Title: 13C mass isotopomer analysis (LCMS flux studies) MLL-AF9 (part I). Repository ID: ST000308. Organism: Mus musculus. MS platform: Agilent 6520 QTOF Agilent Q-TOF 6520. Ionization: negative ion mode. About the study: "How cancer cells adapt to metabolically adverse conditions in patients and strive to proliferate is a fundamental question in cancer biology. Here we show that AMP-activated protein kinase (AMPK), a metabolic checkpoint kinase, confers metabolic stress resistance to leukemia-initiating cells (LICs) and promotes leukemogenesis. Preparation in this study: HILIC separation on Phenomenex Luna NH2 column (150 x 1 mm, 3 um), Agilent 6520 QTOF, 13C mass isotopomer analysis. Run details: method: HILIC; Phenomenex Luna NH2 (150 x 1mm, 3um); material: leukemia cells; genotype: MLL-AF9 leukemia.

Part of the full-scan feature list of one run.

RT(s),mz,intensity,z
1806,601.515,1.8e3,-
1807,1102.336,1.6e3,-
1808,598.540,6.2e3,-
1808,236.176,1.3e3,-
1808,392.285,1.2e3,-
1809,519.260,1.2e3,-
1810,798.543,2.2e3,-
1810,271.153,1.4e3,-
1811,1103.333,1.6e3,-
1811,593.257,1.3e3,-
1812,891.588,4.4e3,1
1812,601.231,1.6e3,-
1812,1101.335,1.6e3,-
1813,745.556,1.6e3,-
1814,389.309,1.7e3,-
1814,680.471,1.2e3,-
1816,896.020,2.0e3,-
1816,705.990,1.9e3,-
1816,265.147,1.7e3,-
1816,966.997,1.2e3,-
1816,518.273,1.2e3,-
1818,441.258,2.0e3,-
1819,892.251,2.8e3,-
1820,797.548,6.0e3,-
1820,443.233,2.3e3,-
1820,256.235,1.8e3,-
1820,868.594,1.3e3,-
1820,249.972,1.2e3,-
1821,847.570,1.2e3,-
1822,791.553,2.9e3,-
1822,395.091,1.3e3,-
1824,539.522,1.4e3,-
1824,271.154,1.2e3,-
1827,893.250,1.6e3,-
1827,857.267,1.3e3,-
1828,345.084,2.1e3,-
1828,905.303,1.9e3,1
1828,763.556,1.5e3,-
1828,859.267,1.2e3,-
1829,891.251,4.9e3,-
1829,345.092,2.0e3,-
1829,858.268,1.2e3,-
1831,903.303,2.5e3,1
1831,854.515,1.5e3,-
1833,890.253,4.8e3,-
1833,359.116,3.0e3,-
1833,293.175,1.5e3,-
1833,683.591,1.2e3,-
1834,443.236,1.9e3,-
1838,893.256,1.6e3,-
1839,516.153,1.3e3,-
1840,199.168,1.4e3,-
1841,395.096,1.3e3,-
1844,479.173,2.6e3,1
1844,93.034,1.2e3,-
1844,281.247,1.2e3,-
1846,407.155,2.7e3,-
1847,780.475,3.1e3,-
1849,345.087,2.3e3,-
1849,824.570,2.0e3,-
1849,129.091,1.6e3,-
1849,518.278,1.3e3,-
1850,1047.348,1.2e3,1
1853,303.232,2.0e3,-
1853,781.477,1.6e3,-
1853,864.601,1.5e3,-
1853,657.578,1.3e3,-
1854,236.174,1.2e3,-
1855,777.561,1.4e3,-
1856,852.520,1.8e3,-
1858,814.561,3.7e3,1
1858,674.500,2.2e3,-
1858,771.537,1.7e3,-
1860,849.589,4.5e3,-
1860,782.478,1.6e3,-
1860,561.319,1.5e3,-
1861,466.153,2.7e3,-
1861,659.198,1.2e3,-
1862,345.092,2.3e3,-
1863,347.089,1.2e3,-
1864,359.115,2.6e3,-
1866,850.594,2.4e3,-
1867,443.232,1.8e3,-
1867,854.513,1.5e3,-
1867,395.091,1.4e3,-
1868,674.508,2.5e3,-
1868,236.174,1.2e3,-
1870,678.475,1.3e3,-
1870,549.361,1.2e3,1
1870,193.052,1.2e3,-
1871,816.570,1.3e3,-
1875,525.318,3.7e3,1
1875,227.200,1.4e3,-
1876,601.232,1.5e3,-
1877,271.099,2.5e3,-
1877,439.282,2.1e3,-
1878,261.055,1.2e3,-
1880,466.153,2.5e3,-
1880,321.074,1.6e3,-
1881,831.281,1.4e3,-
1882,703.509,1.2e3,-
1883,516.281,5.1e3,-
1883,441.270,1.7e3,-
1883,286.099,1.3e3,-
1884,211.078,2.0e3,-
1884,542.469,1.5e3,-
1885,329.091,1.4e3,-
1886,463.325,2.2e3,-
1886,311.169,1.4e3,-
1887,518.279,2.3e3,-
1887,466.145,2.2e3,-
1887,519.272,1.5e3,-
1888,745.556,1.6e3,-
1888,479.302,1.6e3,1
1889,347.086,1.3e3,-
1890,702.514,2.1e3,-
1890,539.323,2.1e3,-
1891,752.530,3.2e3,1
1891,271.152,1.3e3,-
1891,878.544,1.2e3,-
1892,756.473,1.9e3,-
1892,870.604,1.3e3,-
1893,249.974,1.4e3,-
1896,854.513,1.5e3,1
1897,771.555,1.8e3,-
1898,345.086,2.4e3,1
1900,880.529,1.2e3,-
1902,848.642,2.0e3,-
1903,868.604,1.9e3,-
1903,467.147,1.3e3,-
1903,311.165,1.2e3,-
1904,852.509,2.0e3,-
1905,802.561,3.5e3,-
1906,1026.362,4.4e3,1
1907,754.538,1.2e3,-
1909,331.105,1.3e3,-
1909,1028.362,1.2e3,-
1910,207.068,5.4e3,-
1910,854.525,1.3e3,-
1911,702.520,1.9e3,-
1912,659.563,1.3e3,-
1914,770.545,3.7e3,-
1916,121.031,1.4e3,-
1916,230.986,1.2e3,-
1917,141.016,1.7e3,-
1917,347.087,1.4e3,-
1917,869.609,1.2e3,-
1919,586.495,1.2e3,-
1921,271.097,2.2e3,-
1924,729.529,1.4e3,-
1925,400.052,1.3e3,-
1926,804.584,1.9e3,1
1927,466.151,2.3e3,-
1929,728.526,2.7e3,-
1929,702.528,1.8e3,-
1930,847.613,3.0e3,-
1930,803.570,2.2e3,-
1930,776.557,1.3e3,-
1931,599.443,1.9e3,-
1931,775.151,1.4e3,-
1933,311.167,1.4e3,-
1936,685.601,1.5e3,-
1936,445.234,1.4e3,-
1937,329.093,1.5e3,-
1939,134.894,1.7e3,-
1939,286.099,1.2e3,-
1940,345.090,2.7e3,-
1942,726.535,3.2e3,-
1942,824.566,2.0e3,-
1942,659.579,1.4e3,-
1943,657.573,2.6e3,-
1943,519.272,1.4e3,-
1945,388.130,1.5e3,-
1945,311.169,1.4e3,-
1946,443.235,2.7e3,1
1946,466.155,2.3e3,-
1946,775.551,2.1e3,-
1946,659.504,1.3e3,-
1946,330.076,1.2e3,-
1948,878.526,2.0e3,-
1950,466.148,2.4e3,1
1950,257.924,1.2e3,-
1951,771.567,1.8e3,-
1951,197.807,1.3e3,-
1951,271.157,1.3e3,-
1951,330.081,1.3e3,-
1951,325.184,1.2e3,-
1952,311.166,1.5e3,-
1952,400.050,1.2e3,-
1953,347.091,1.5e3,-
1953,256.235,1.3e3,-
1954,727.539,1.6e3,-
1954,832.633,1.5e3,1
1954,683.588,1.5e3,-
1954,660.581,1.2e3,1
1955,465.152,6.0e3,-
1955,847.628,3.4e3,-
1955,330.078,1.2e3,-
1956,519.269,1.7e3,-
1956,673.485,1.7e3,-
